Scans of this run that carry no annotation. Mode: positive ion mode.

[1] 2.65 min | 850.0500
147.9475: 7
151.9443: 6
151.9703: 9
186.9231: 7
193.9892: 8
232.9849: 44
233.9741: 15
245.9324: 12
250.9294: 8
258.9267: 7
264.8392: 8
277.9689: 11
319.1594: 11
328.9636: 7
368.9502: 8
390.9709: 10
442.9733: 9
443.9735: 7
448.9339: 8
457.2216: 6
535.3101: 7
543.9705: 7
565.9510: 7
591.9766: 6
602.0147: 7
628.9908: 7
644.0552: 7
675.9790: 18
678.0149: 6
693.9067: 7
707.3115: 6
760.4346: 7
765.0189: 6
807.9943: 100
808.9921: 14
850.0399: 13

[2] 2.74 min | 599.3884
122.0978: 14
135.0026: 11
160.0679: 11
163.0377: 11
198.0863: 10
202.1039: 20
216.1199: 39
254.0560: 10
259.0092: 12
261.0695: 11
265.9992: 10
272.1541: 13
285.1906: 11
288.9154: 15
301.0723: 16
318.9384: 11
319.0466: 10
319.2317: 11
341.1703: 14
357.2170: 18
385.2110: 11
385.2553: 12
398.8510: 12
399.9843: 14
410.0620: 13
416.8319: 10
439.0766: 10
449.4932: 12
455.6745: 16
483.9054: 16
517.1948: 13
518.8806: 10
523.0305: 10
543.1995: 13
575.5323: 14
599.3923: 100

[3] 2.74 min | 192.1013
118.0691: 8
126.9972: 4
129.0930: 8
132.8878: 7
135.0508: 3
140.0321: 5
144.0394: 4
149.0123: 4
149.0868: 4
150.0159: 6
150.0870: 4
162.9718: 6
168.9538: 7
171.0702: 4
175.9999: 5
180.9734: 5
181.0772: 7
190.1062: 6
192.1029: 100

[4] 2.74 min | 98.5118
77.9964: 25
82.9977: 12
87.0051: 100
88.0051: 13
96.0088: 29

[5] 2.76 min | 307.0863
84.0815: 3
95.0591: 3
108.0426: 2
118.8842: 3
123.0778: 14
124.0821: 3
129.0555: 4
136.0383: 5
143.0383: 3
148.0543: 3
155.0682: 2
157.1146: 4
173.1254: 3
177.0150: 3
177.0683: 4
184.0036: 16
185.0123: 4
186.0357: 3
193.9648: 3
202.8732: 2
204.0408: 12
214.1137: 3
218.8679: 2
220.8816: 3
231.0786: 4
237.0936: 3
247.8832: 4
248.0862: 3
254.8808: 3
258.9878: 4
262.1161: 2
263.0059: 3
274.0935: 4
287.0593: 2
305.2467: 4
307.0881: 100

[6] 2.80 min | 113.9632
90.9483: 28
97.0256: 11
102.0103: 12
113.9625: 100

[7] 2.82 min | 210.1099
83.0210: 39
84.9579: 42
95.0828: 32
112.0759: 32
114.0817: 45
125.0653: 49
126.9984: 39
127.0394: 68
128.9859: 26
132.9240: 49
135.0423: 32
138.1256: 45
138.9836: 30
149.0931: 39
151.1465: 32
153.1379: 82
162.9666: 27
167.0278: 35
169.0459: 34
180.0395: 57
180.9985: 51
181.0685: 36
181.1294: 82
182.1420: 46
183.1461: 53
186.9574: 24
187.9842: 51
188.0755: 38
189.0393: 59
191.0348: 51
197.0495: 61
206.9860: 49
210.1135: 100

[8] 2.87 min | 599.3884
80.0221: 8
84.0795: 14
102.0877: 13
128.1036: 7
159.0754: 9
181.0514: 11
184.1695: 12
195.1008: 11
216.1217: 27
217.1293: 7
239.0561: 8
250.1098: 7
276.9990: 14
278.2049: 8
291.0320: 7
295.7446: 8
325.0988: 10
339.0344: 7
349.8036: 8
365.0328: 9
374.1253: 9
382.1732: 7
385.0970: 8
385.2910: 8
392.9012: 9
405.2596: 8
424.9827: 10
429.9227: 7
460.8622: 7
479.9172: 8
491.0674: 9
535.6893: 10
538.9545: 7
538.9891: 8
561.1104: 14
599.3915: 100

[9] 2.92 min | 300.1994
81.0732: 10
97.0651: 11
102.0905: 19
123.1144: 43
130.9689: 7
143.0949: 10
144.9669: 8
147.0531: 15
155.0001: 8
159.0638: 10
165.0213: 8
167.0515: 11
181.9604: 8
182.9829: 7
188.1051: 7
189.9817: 7
191.1050: 8
193.1385: 59
196.9882: 8
200.9909: 9
216.1202: 32
218.0345: 8
219.0149: 9
221.1148: 8
223.0378: 7
225.1861: 6
227.2082: 14
228.1213: 6
237.0168: 6
247.2384: 10
248.9995: 11
251.0209: 12
260.9578: 11
263.0064: 6
265.0000: 10
300.1985: 100

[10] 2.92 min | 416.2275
81.0663: 12
89.0572: 19
110.0700: 10
123.1169: 25
155.0787: 15
156.9863: 13
177.0177: 20
178.0487: 21
192.0785: 15
195.1282: 20
202.1073: 40
203.1087: 18
216.1218: 29
230.9263: 9
246.0891: 11
262.1953: 15
282.9932: 10
283.1713: 12
294.9472: 14
297.0635: 15
297.0972: 11
299.0605: 13
302.1387: 12
327.9890: 11
331.2179: 15
337.1991: 9
343.1197: 11
343.6877: 13
351.0291: 12
363.1190: 12
373.1686: 17
375.2298: 10
388.1739: 10
414.2490: 10
414.6583: 12
416.2329: 100

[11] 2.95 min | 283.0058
95.0887: 5
96.0910: 6
99.0852: 5
109.1031: 5
117.0596: 17
118.0646: 5
120.0797: 6
124.0862: 5
125.0159: 5
125.1322: 4
127.0411: 5
128.9860: 5
130.0458: 6
141.0558: 5
142.0444: 6
143.0697: 5
144.0743: 5
146.9712: 5
158.0757: 7
159.0665: 6
171.0678: 5
181.0446: 7
211.9824: 6
223.2141: 5
223.9722: 31
225.9655: 40
232.0302: 6
236.9978: 7
265.9804: 100
266.9779: 7
267.9841: 43
268.9809: 5
271.2254: 6
280.0979: 5
281.1396: 6
283.0093: 9

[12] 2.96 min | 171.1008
86.9914: 11
93.0671: 21
95.0822: 16
107.9502: 17
110.9718: 6
116.9651: 21
125.0976: 49
125.9893: 17
127.9952: 13
128.9367: 13
128.9836: 18
137.9724: 21
143.0253: 16
147.9729: 5
149.9419: 21
150.9702: 13
153.0914: 30
157.0364: 24
167.9782: 19
171.0994: 100

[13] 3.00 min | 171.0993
97.0258: 10
102.9678: 11
106.0044: 9
125.0953: 4
130.0079: 10
131.9276: 15
133.0152: 12
142.9934: 7
146.9962: 11
147.9461: 10
149.9414: 13
150.9668: 5
152.0463: 12
153.1276: 18
155.0446: 11
158.1196: 8
165.0089: 7
169.0258: 9
171.1014: 100

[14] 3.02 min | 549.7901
93.0416: 14
106.0513: 25
110.0707: 44
126.0559: 13
130.0505: 18
149.9459: 13
169.0764: 37
184.8321: 19
204.1274: 13
216.1127: 17
228.9068: 15
245.1406: 13
265.9795: 16
271.1144: 14
271.1791: 16
274.1194: 15
278.7833: 16
297.1214: 34
319.1307: 19
341.1767: 25
349.9603: 19
351.1162: 21
354.9552: 14
414.8378: 18
417.0544: 15
417.1328: 15
453.7524: 15
455.0131: 18
461.0016: 19
468.7686: 13
489.4838: 15
490.0124: 12
508.0011: 15
526.9924: 22
548.2252: 23
549.7822: 100

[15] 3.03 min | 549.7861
110.0712: 13
156.9464: 16
168.0471: 12
170.0590: 35
206.1013: 13
208.9088: 18
224.0898: 13
256.0296: 14
270.1022: 15
288.9083: 13
289.0318: 15
294.9557: 14
301.1273: 17
302.1407: 14
307.0794: 14
319.9342: 13
327.0070: 15
331.2126: 27
358.8826: 13
364.1745: 20
365.0428: 16
374.4115: 12
390.0414: 12
399.2089: 20
405.0400: 14
406.9594: 12
447.1260: 13
473.0076: 15
477.2799: 12
503.2235: 17
509.1305: 12
512.5066: 13
526.9677: 12
530.7173: 31
547.5845: 16
549.7914: 100

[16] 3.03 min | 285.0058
83.0888: 14
95.0824: 7
97.0521: 9
117.0556: 34
120.9636: 11
123.0788: 6
130.0709: 10
132.0756: 10
137.0616: 7
139.0735: 11
143.0733: 17
144.0432: 6
171.0588: 4
179.0236: 10
201.0165: 6
210.1029: 8
219.9719: 26
220.9835: 11
222.9746: 9
223.9681: 17
224.9838: 8
225.0962: 12
225.9699: 43
238.0090: 6
238.9918: 5
265.0243: 8
265.2643: 13
265.9878: 12
266.2582: 8
267.9807: 100
268.1590: 7
268.9150: 6
268.9781: 5
270.7262: 4
270.9917: 7
283.1312: 15

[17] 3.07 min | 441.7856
84.0452: 9
102.0940: 9
102.8481: 10
102.9358: 6
123.1092: 15
126.0554: 9
162.0774: 12
191.0770: 10
195.0972: 9
202.1092: 9
207.0287: 7
211.1057: 8
214.0915: 9
216.1268: 9
217.0734: 8
235.0850: 10
254.0042: 9
269.1371: 9
273.1234: 7
278.8775: 8
284.1870: 9
295.0734: 7
301.1313: 7
308.1988: 14
318.9817: 8
332.9464: 7
334.7343: 7
335.2343: 7
336.7989: 8
361.1100: 10
372.2154: 9
377.0362: 7
402.2923: 8
427.1037: 7
430.7336: 7
441.7860: 100

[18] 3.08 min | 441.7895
102.0929: 14
110.0689: 13
116.9999: 9
117.0911: 14
121.0260: 10
123.1185: 21
154.0266: 10
166.1566: 12
167.0734: 9
177.1231: 12
183.0632: 11
184.9393: 9
202.1125: 15
211.9555: 12
217.0732: 11
218.1249: 11
226.1152: 10
231.1046: 15
265.1379: 10
268.1224: 12
274.9796: 16
279.0294: 14
281.1328: 10
288.0465: 11
299.1470: 12
328.0409: 10
334.7287: 50
335.2314: 12
338.2044: 12
359.0863: 11
381.0890: 15
395.2511: 10
408.8792: 10
417.0487: 11
422.2150: 14
441.7866: 100

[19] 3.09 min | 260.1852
81.0685: 15
85.0276: 28
104.9855: 12
144.9560: 6
145.0916: 12
147.0792: 6
159.0323: 7
161.9742: 7
166.9796: 10
170.0504: 6
170.9767: 11
172.1321: 12
173.0965: 11
185.0535: 4
186.9894: 17
191.0950: 14
197.0043: 11
197.1064: 10
199.0166: 14
200.9843: 14
201.1083: 11
202.1126: 9
203.0152: 6
206.1110: 10
218.0537: 17
219.0265: 16
223.0452: 15
228.0381: 13
229.0951: 12
240.1337: 10
260.1877: 100

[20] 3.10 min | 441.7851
109.9677: 14
113.9583: 9
116.0575: 11
120.0617: 12
130.0599: 11
146.0570: 15
159.0668: 12
166.0113: 11
185.0194: 14
197.0304: 14
198.0860: 9
202.1069: 13
203.1173: 10
216.1210: 15
217.1313: 9
228.0660: 10
238.9775: 12
241.0381: 9
273.1004: 15
281.0789: 9
284.1862: 11
290.9502: 15
299.1320: 12
313.7025: 11
318.0748: 10
325.2858: 11
331.2188: 12
334.7233: 20
335.2245: 10
353.0045: 16
355.0953: 21
359.2141: 12
360.9748: 14
373.0834: 10
439.2416: 12
441.7870: 100

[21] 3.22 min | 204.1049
75.0228: 12
77.0230: 13
98.9759: 16
100.1131: 47
116.1077: 13
118.0639: 28
119.9953: 9
130.0672: 12
136.9552: 11
143.1084: 14
144.0820: 8
144.9857: 13
145.0166: 12
157.1436: 11
160.0733: 14
160.9761: 15
161.9737: 13
163.0388: 13
164.0909: 19
170.0568: 5
183.0220: 13
187.0442: 12
187.0807: 53
201.1086: 13
204.1073: 100

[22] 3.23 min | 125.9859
79.0167: 5
84.9596: 100
98.0674: 8
100.0125: 15
110.0947: 14
110.9790: 13

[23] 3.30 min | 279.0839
100.0926: 4
111.9124: 6
118.0761: 4
130.0569: 4
132.9695: 5
133.0948: 6
143.0934: 4
159.0655: 5
166.0353: 8
167.0202: 5
167.0868: 5
167.1089: 6
173.0771: 5
192.0202: 9
195.0420: 5
196.9921: 3
197.0075: 4
205.0856: 3
207.0651: 3
217.0831: 8
219.9573: 7
223.1002: 7
230.8760: 5
235.0923: 4
239.1028: 7
240.0743: 3
243.0308: 4
261.0734: 31
262.0773: 9
263.2375: 3
263.2610: 2
270.0767: 6
275.0770: 4
279.0849: 100

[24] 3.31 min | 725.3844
132.0804: 15
155.0925: 14
159.0903: 17
171.1089: 14
174.1324: 17
185.0903: 15
201.1218: 36
211.1258: 16
221.0650: 16
222.0842: 15
240.1405: 14
257.0632: 17
264.1613: 19
277.1389: 14
278.0459: 17
283.0369: 17
287.1675: 14
308.2144: 14
323.1754: 16
329.0088: 17
335.1846: 13
360.1701: 18
372.9561: 14
395.2104: 22
416.2318: 26
491.6745: 26
539.4144: 19
545.0845: 14
589.9498: 15
606.3022: 15
617.3003: 14
627.2599: 15
628.6053: 16
645.3867: 22
707.8154: 14
725.3820: 100

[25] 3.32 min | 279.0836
81.0696: 7
98.9767: 10
101.0613: 9
109.0996: 6
113.9628: 5
118.0316: 6
123.1176: 6
131.0491: 6
132.0457: 7
143.0955: 8
145.9562: 9
157.9624: 7
166.9402: 8
167.0287: 6
169.0141: 7
175.9905: 5
177.9761: 8
179.0387: 3
180.0074: 8
188.1099: 8
214.0909: 8
215.9931: 10
217.1316: 7
221.0737: 7
234.1237: 11
238.0665: 5
245.1476: 6
248.9930: 6
260.1453: 8
261.0383: 8
261.0747: 49
262.0668: 3
270.0749: 7
279.0852: 100

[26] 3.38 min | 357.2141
101.1052: 10
102.0869: 15
121.0870: 12
123.1182: 15
133.1001: 18
143.0941: 39
159.0537: 10
162.1305: 9
167.1042: 9
173.0085: 12
176.0711: 12
176.9338: 15
180.9951: 12
184.1386: 12
198.0111: 12
202.1078: 27
210.9502: 12
228.0860: 15
230.2842: 15
239.1445: 11
243.0450: 13
250.1539: 100
267.0370: 15
269.9915: 13
276.1244: 13
285.1754: 10
290.0981: 18
307.1477: 10
309.1006: 11
315.0051: 15
315.0685: 17
341.9952: 13
346.2302: 9
355.0757: 12
355.2197: 16
357.2171: 12

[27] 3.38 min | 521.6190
86.0960: 100
112.1135: 14
129.1007: 16
132.1009: 80
137.0800: 13
147.0747: 16
159.0890: 71
160.0970: 23
170.0637: 14
201.0072: 16
202.1375: 16
226.9466: 17
245.2178: 14
271.0755: 15
280.0545: 15
295.1531: 20
303.0690: 14
308.0844: 16
332.2307: 16
347.0895: 14
357.0229: 14
401.2440: 12
405.2096: 15
416.2217: 17
432.2310: 12
435.7262: 17
436.4477: 12
438.1958: 12
439.0605: 13
451.4776: 15
479.0902: 13
482.2707: 13
498.4976: 26
498.9749: 13
507.4950: 30
507.9926: 14

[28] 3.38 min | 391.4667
80.9470: 10
83.0624: 8
86.0961: 100
87.0998: 19
111.0707: 7
132.1038: 21
133.0959: 8
159.0923: 29
167.0955: 7
169.0951: 8
176.0909: 7
219.0963: 7
239.1150: 13
239.9930: 7
244.8975: 8
267.1518: 8
278.1370: 8
287.0905: 8
289.1173: 6
290.1995: 7
296.8752: 6
301.1595: 9
329.1514: 7
334.1571: 7
352.2197: 7
356.2183: 8
357.6899: 7
358.8645: 10
365.7696: 7
389.2621: 10

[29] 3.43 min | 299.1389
83.0856: 12
107.0812: 10
123.1145: 12
149.1295: 10
154.9320: 12
159.1168: 10
162.0206: 12
178.9548: 13
179.1438: 12
181.0267: 12
181.1250: 11
182.0820: 17
184.1118: 11
189.1511: 12
194.0348: 12
198.1156: 12
208.8125: 15
210.0826: 10
215.0221: 12
220.9861: 16
221.0456: 20
225.0983: 26
227.0491: 11
230.1141: 21
235.0206: 10
239.0916: 13
240.1278: 21
270.1451: 13
271.1510: 32
272.1418: 12
273.0681: 10
283.0588: 12
284.1105: 16
285.1103: 11
297.1820: 11
299.1402: 100

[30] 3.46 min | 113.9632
88.0164: 14
90.9475: 45
97.0626: 12
113.9638: 100

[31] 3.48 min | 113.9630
90.9474: 23
97.0275: 12
97.0651: 10
100.0236: 11
113.9651: 100

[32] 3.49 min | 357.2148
81.0659: 8
84.0816: 11
90.0236: 11
100.0464: 8
115.0367: 15
123.1179: 36
129.0684: 11
135.0847: 8
143.0941: 25
145.0479: 15
159.0676: 30
173.0790: 8
176.0913: 10
179.0354: 10
192.9195: 10
202.1153: 13
202.9548: 9
203.1133: 14
204.1107: 10
216.1213: 57
225.0005: 9
227.1396: 9
242.1402: 8
250.1535: 100
251.1544: 14
252.8344: 8
255.9143: 9
261.0356: 10
263.1594: 8
267.1487: 8
277.0729: 9
299.0830: 9
299.1329: 18
321.0644: 10
325.1308: 10
357.2156: 92

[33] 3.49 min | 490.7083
86.0970: 8
110.0724: 11
130.0648: 9
152.9580: 4
167.0887: 5
235.0784: 4
236.0149: 4
244.9115: 4
252.1094: 6
276.9705: 4
287.0216: 4
294.0644: 4
294.1836: 5
296.1042: 6
306.0087: 4
313.1821: 4
318.9372: 5
325.1129: 5
339.0321: 7
340.1197: 4
354.9693: 4
373.1409: 8
378.1264: 11
381.1650: 4
393.1038: 4
398.6563: 5
398.9175: 4
407.0340: 5
419.1048: 6
434.1700: 8
436.1399: 4
455.0718: 6
481.1557: 4
488.1375: 9
488.8013: 4
490.7114: 100

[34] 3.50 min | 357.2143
81.0695: 11
84.0791: 6
85.0848: 4
95.0822: 3
102.0904: 6
113.0624: 3
115.0379: 8
123.1174: 19
140.1411: 3
143.0928: 17
145.0482: 8
159.0623: 16
195.0474: 4
202.1085: 27
203.1157: 3
211.1732: 3
216.1215: 35
217.1264: 7
221.9836: 4
226.9645: 3
227.1440: 5
242.1353: 4
245.1519: 6
247.0845: 3
250.1528: 100
254.9866: 4
263.1607: 3
273.0775: 3
276.1789: 5
304.1305: 3
314.9072: 3
324.2059: 3
341.2385: 3
345.0999: 3
353.8905: 3
357.2144: 76

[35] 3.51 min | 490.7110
132.0745: 7
143.0833: 6
159.0881: 6
167.0110: 7
169.0755: 6
171.0366: 9
193.9841: 6
215.0980: 7
240.0944: 6
253.9628: 8
260.0544: 6
297.1823: 8
309.0922: 6
311.0856: 8
314.1110: 10
326.0780: 6
332.0029: 7
338.1120: 6
344.1501: 8
351.9791: 6
363.1248: 7
371.0132: 6
379.1238: 6
396.0881: 6
411.1817: 6
420.1591: 6
424.6529: 9
425.1625: 9
434.1785: 6
449.2464: 8
450.1709: 6
468.2127: 6
475.7012: 8
476.2074: 9
489.1898: 6
490.7115: 100

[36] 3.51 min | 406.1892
85.0269: 10
86.0954: 21
128.1070: 83
129.1054: 15
132.1026: 23
146.1152: 9
164.1057: 14
169.0785: 8
170.9071: 11
176.1355: 9
182.9257: 9
198.1091: 11
239.0428: 9
245.1868: 8
260.8197: 8
265.0970: 9
266.9694: 8
268.0396: 9
269.1865: 9
274.0266: 10
286.0200: 9
287.1636: 15
287.1970: 100
288.2006: 14
311.1372: 13
319.1544: 10
323.1775: 12
323.1959: 13
332.0791: 10
333.0475: 9
340.8784: 8
369.0888: 8
371.2130: 9
380.9745: 10
390.2346: 8
391.0630: 9

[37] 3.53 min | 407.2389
86.0831: 11
86.0954: 15
117.0551: 14
119.8866: 16
125.0353: 14
128.1079: 60
130.0629: 14
132.1003: 15
161.9377: 10
164.1087: 20
174.1256: 12
195.1374: 14
203.1024: 13
220.0380: 18
224.1673: 9
224.9115: 11
234.1143: 14
245.1854: 24
269.0845: 20
287.1978: 100
287.9866: 13
299.1867: 14
323.2142: 13
324.0726: 12
330.9381: 17
339.2162: 17
351.1719: 11
353.9853: 9
355.2089: 15
364.9523: 10
371.2255: 10
375.0657: 14
378.0369: 13
389.2336: 10
391.2319: 11
407.2335: 23

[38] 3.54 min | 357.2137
115.0383: 4
123.1197: 7
130.0704: 3
131.0773: 3
137.0620: 4
140.0648: 3
143.0913: 10
145.0506: 6
159.0643: 10
176.9442: 3
184.1376: 4
193.1247: 3
202.1066: 27
203.1135: 4
214.1172: 3
216.1231: 31
217.1389: 3
217.9985: 3
227.1458: 3
237.1022: 4
239.0576: 3
242.1398: 4
250.0926: 4
250.1548: 95
251.1547: 4
259.0616: 3
263.1526: 9
291.6916: 6
294.1810: 3
304.3689: 3
315.0685: 4
317.2575: 4
324.2028: 3
331.2191: 3
338.1450: 3
357.2144: 100

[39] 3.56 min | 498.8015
99.0418: 9
113.0569: 17
115.0371: 18
134.9988: 10
145.0503: 13
148.0746: 14
151.0538: 13
159.0635: 11
166.1604: 17
189.9160: 14
202.9847: 13
203.0578: 13
209.0051: 14
262.0995: 10
287.1080: 10
288.2047: 15
288.9961: 14
295.1465: 10
298.1987: 11
300.9124: 11
301.0987: 10
309.0622: 10
314.9904: 11
340.0145: 13
391.7379: 14
408.1157: 10
411.8935: 10
417.0164: 13
422.9556: 19
434.1053: 10
436.5233: 14
437.0878: 12
444.1372: 13
451.2428: 11
453.9363: 15
498.8050: 100

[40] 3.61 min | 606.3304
130.0659: 11
163.1127: 11
225.1691: 10
226.9977: 12
232.9424: 8
259.0998: 11
261.1134: 9
274.1671: 10
278.2014: 9
289.1299: 10
296.0558: 8
311.0697: 11
332.9967: 9
361.6905: 10
368.1196: 9
397.0291: 14
407.2485: 13
426.7278: 9
475.2351: 9
484.2427: 36
492.2108: 15
519.9680: 17
523.4890: 10
525.2124: 10
526.7833: 11
527.2892: 11
532.2849: 15
540.8055: 10
541.2863: 9
541.3215: 10
544.9999: 12
573.8933: 8
575.0857: 9
583.3292: 9
597.3293: 17
606.3300: 100

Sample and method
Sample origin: Homo sapiens
Mass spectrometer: maXis 4G
Preparation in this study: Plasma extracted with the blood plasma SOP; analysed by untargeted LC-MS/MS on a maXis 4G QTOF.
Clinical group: healthy
Material: blood plasma
Title: Nobel twin study blood plasma
Accession: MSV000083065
